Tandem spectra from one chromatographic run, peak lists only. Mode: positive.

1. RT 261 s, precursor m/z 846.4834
319.245(11) 331.192(11) 337.255(28) 462.268(100) 463.269(39)
480.277(34) 481.280(13) 498.289(43) 516.301(69) 517.302(18)

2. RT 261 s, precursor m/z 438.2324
173.134(19) 174.138(7) 213.165(12) 253.196(12) 259.171(16)
260.172(7) 271.207(30) 299.204(14) 317.211(100) 318.214(13)

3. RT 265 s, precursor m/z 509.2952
160.043(15) 213.123(100) 214.123(10) 287.199(8) 324.139(7)
331.190(9) 333.203(14) 335.224(10) 462.270(11) 507.280(7)

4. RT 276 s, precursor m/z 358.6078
105.032(14) 106.069(22) 114.042(14) 160.042(100) 161.046(19)
162.033(12) 179.107(15) 202.222(17) 324.134(19) 349.084(21)

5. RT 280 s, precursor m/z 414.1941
162.024(16) 177.092(59) 180.032(21) 181.051(7) 195.101(100)
196.107(12) 237.187(8) 251.161(7) 277.214(8) 414.192(7)

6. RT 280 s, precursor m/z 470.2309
149.095(21) 175.111(21) 236.145(31) 339.175(37) 341.193(32)
452.211(19) 453.247(20) 467.278(21) 468.276(38) 470.234(100)

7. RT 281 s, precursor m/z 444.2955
115.055(21) 133.063(21) 149.133(27) 263.160(21) 267.161(37)
398.232(22) 425.240(21) 429.302(29) 442.281(22) 444.293(100)

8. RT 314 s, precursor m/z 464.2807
126.023(42) 173.130(34) 201.165(47) 215.180(36) 301.210(33)
427.287(33) 447.313(34) 462.240(33) 462.284(42) 464.275(100)

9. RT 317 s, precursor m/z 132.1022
86.097(100) 104.009(12) 113.958(10) 116.057(6) 132.104(96)

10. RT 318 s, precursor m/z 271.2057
83.050(15) 106.070(16) 205.025(15) 213.162(15) 225.157(17)
227.175(15) 253.169(20) 258.133(15) 269.200(15) 271.208(100)

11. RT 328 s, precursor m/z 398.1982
107.084(3) 159.121(4) 160.048(3) 173.137(3) 217.160(65)
218.164(13) 235.169(100) 236.172(13) 253.192(4) 383.209(3)

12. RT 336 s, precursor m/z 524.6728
106.065(14) 114.037(11) 160.043(100) 161.046(7) 259.074(9)
333.090(25) 411.285(8) 413.305(22) 506.333(6) 524.672(26)

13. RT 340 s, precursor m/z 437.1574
106.065(28) 114.037(12) 142.036(10) 146.060(10) 160.043(100)
175.086(15) 201.067(10) 213.068(11) 259.072(17) 333.086(17)

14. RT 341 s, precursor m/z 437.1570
160.043(100) 161.049(10) 175.087(14) 201.064(24) 215.077(9)
259.079(8) 333.087(22) 382.185(10) 435.253(12) 437.161(28)

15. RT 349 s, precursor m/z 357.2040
126.023(6) 130.050(8) 141.090(7) 160.047(5) 213.162(7)
254.205(5) 355.183(8) 355.252(8) 355.288(6) 357.204(100)

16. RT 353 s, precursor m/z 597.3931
171.117(19) 197.081(13) 299.199(16) 339.235(44) 462.268(12)
469.310(100) 470.312(29) 481.311(18) 551.385(64) 552.395(32)

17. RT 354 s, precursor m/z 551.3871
171.118(8) 339.232(21) 340.234(7) 454.287(6) 455.294(5)
469.311(100) 470.317(35) 471.311(5) 481.309(14) 551.388(38)

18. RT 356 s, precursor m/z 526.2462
160.044(6) 197.081(100) 198.084(10) 237.114(9) 263.132(7)
276.126(8) 401.235(9) 508.239(7) 523.334(6) 526.246(31)

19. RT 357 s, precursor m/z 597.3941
211.150(22) 299.201(22) 339.231(22) 467.293(17) 469.310(100)
470.312(36) 481.309(12) 549.371(18) 551.389(73) 552.391(27)

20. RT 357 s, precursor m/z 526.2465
126.020(8) 154.062(6) 160.044(9) 197.082(100) 198.086(7)
237.112(13) 276.126(6) 401.235(6) 506.325(6) 526.247(23)

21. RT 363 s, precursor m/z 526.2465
160.045(14) 197.081(100) 237.116(16) 279.231(13) 444.368(11)
506.327(19) 507.331(12) 508.331(14) 523.293(14) 526.246(31)

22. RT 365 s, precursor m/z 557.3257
126.024(5) 131.089(6) 144.101(5) 297.178(4) 301.220(7)
335.220(13) 383.330(10) 397.315(4) 555.309(19) 557.323(100)

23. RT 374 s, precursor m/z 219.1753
137.031(4) 138.029(7) 160.061(10) 185.140(8) 193.160(7)
202.063(10) 203.142(25) 204.120(10) 219.175(100)

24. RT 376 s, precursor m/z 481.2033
121.101(73) 160.049(55) 180.032(61) 194.071(55) 375.157(100)
461.190(58) 463.190(71) 464.281(72) 479.271(67) 479.306(58)

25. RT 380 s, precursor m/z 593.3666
171.113(13) 381.314(20) 382.322(9) 399.325(40) 417.338(100)
418.337(28) 575.356(23) 576.358(11) 591.361(11) 593.375(15)

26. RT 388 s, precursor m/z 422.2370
93.069(13) 111.049(10) 153.036(11) 169.031(10) 191.181(13)
193.125(15) 291.199(9) 402.268(14) 420.211(12) 422.234(100)

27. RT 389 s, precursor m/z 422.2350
79.054(9) 123.029(11) 147.121(8) 161.100(8) 300.228(14)
301.213(11) 301.243(10) 317.195(14) 420.286(10) 422.234(100)

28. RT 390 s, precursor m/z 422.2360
88.040(12) 93.068(15) 95.085(13) 137.093(14) 147.120(13)
207.125(12) 304.236(15) 318.243(13) 336.195(15) 422.238(100)

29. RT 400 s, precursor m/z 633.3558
130.087(4) 297.186(4) 299.201(4) 315.192(8) 318.301(42)
319.302(8) 330.174(4) 631.353(4) 631.387(4) 633.357(100)

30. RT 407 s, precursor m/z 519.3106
104.109(15) 184.073(48) 252.268(30) 264.269(100) 282.278(18)
471.287(23) 501.296(67) 502.306(18) 517.301(22) 519.316(31)

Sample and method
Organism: Mus musculus
Instrument: maXis
Preparation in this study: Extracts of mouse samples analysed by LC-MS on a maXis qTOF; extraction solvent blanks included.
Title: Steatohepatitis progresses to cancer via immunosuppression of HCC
